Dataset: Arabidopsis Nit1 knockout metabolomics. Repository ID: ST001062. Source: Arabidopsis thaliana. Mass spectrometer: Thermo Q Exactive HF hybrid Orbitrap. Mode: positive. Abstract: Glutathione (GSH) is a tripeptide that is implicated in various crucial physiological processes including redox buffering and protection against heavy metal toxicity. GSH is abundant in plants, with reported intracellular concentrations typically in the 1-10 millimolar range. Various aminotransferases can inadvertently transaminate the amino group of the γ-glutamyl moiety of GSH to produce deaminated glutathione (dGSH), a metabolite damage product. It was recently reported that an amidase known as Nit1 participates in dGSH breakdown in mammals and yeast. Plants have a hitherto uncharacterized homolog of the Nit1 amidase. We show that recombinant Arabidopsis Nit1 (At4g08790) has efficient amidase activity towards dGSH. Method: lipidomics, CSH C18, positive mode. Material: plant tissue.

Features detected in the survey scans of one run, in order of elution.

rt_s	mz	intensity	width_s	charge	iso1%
206	582.4065	6.7e5	3	-	-
206	412.2878	6.7e5	5	-	-
206	953.5815	5.8e5	3	-	-
206	137.8571	5.0e6	2	-	-
206	784.5578	4.9e6	2	1	52
206	549.4106	4.6e6	2	1	51
206	307.2423	4.3e6	2	1	24
206	850.5965	4.2e6	2	1	43
206	788.5445	3.8e6	2	1	42
206	167.0340	3.7e6	2	-	-
206	138.1043	3.1e6	2	-	-
206	591.9200	3.0e6	2	-	-
206	429.3160	2.9e6	2	-	-
206	822.5658	2.9e6	3	1	53
206	876.1337	2.8e6	2	-	-
206	175.1484	2.5e6	2	-	-
206	730.4672	2.4e6	2	-	-
206	627.4776	2.4e6	2	1	50
206	138.1078	2.1e6	2	-	-
206	587.4671	2.1e6	2	-	-
206	209.0810	2.0e6	2	1	15
206	471.3627	1.9e6	2	-	-
206	128.0621	1.8e6	2	-	-
206	191.0704	1.7e6	2	-	-
206	430.3198	1.6e6	2	-	-
206	145.1013	1.5e6	2	-	-
206	333.2579	1.4e6	2	-	-
206	321.2578	1.4e6	2	-	-
206	818.5649	1.2e6	2	-	-
206	141.0700	1.1e6	2	-	-
206	193.1588	1.0e6	2	-	-
206	165.0700	1.0e6	2	-	-
206	472.3669	9.8e5	2	-	-
206	133.1012	9.8e5	2	-	-
206	411.3052	8.8e5	2	-	-
206	823.5199	8.7e5	2	-	-
206	135.1169	8.5e5	2	-	-
206	267.2107	8.1e5	2	-	-
206	349.2530	7.7e5	2	-	-
206	219.1745	7.3e5	2	-	-
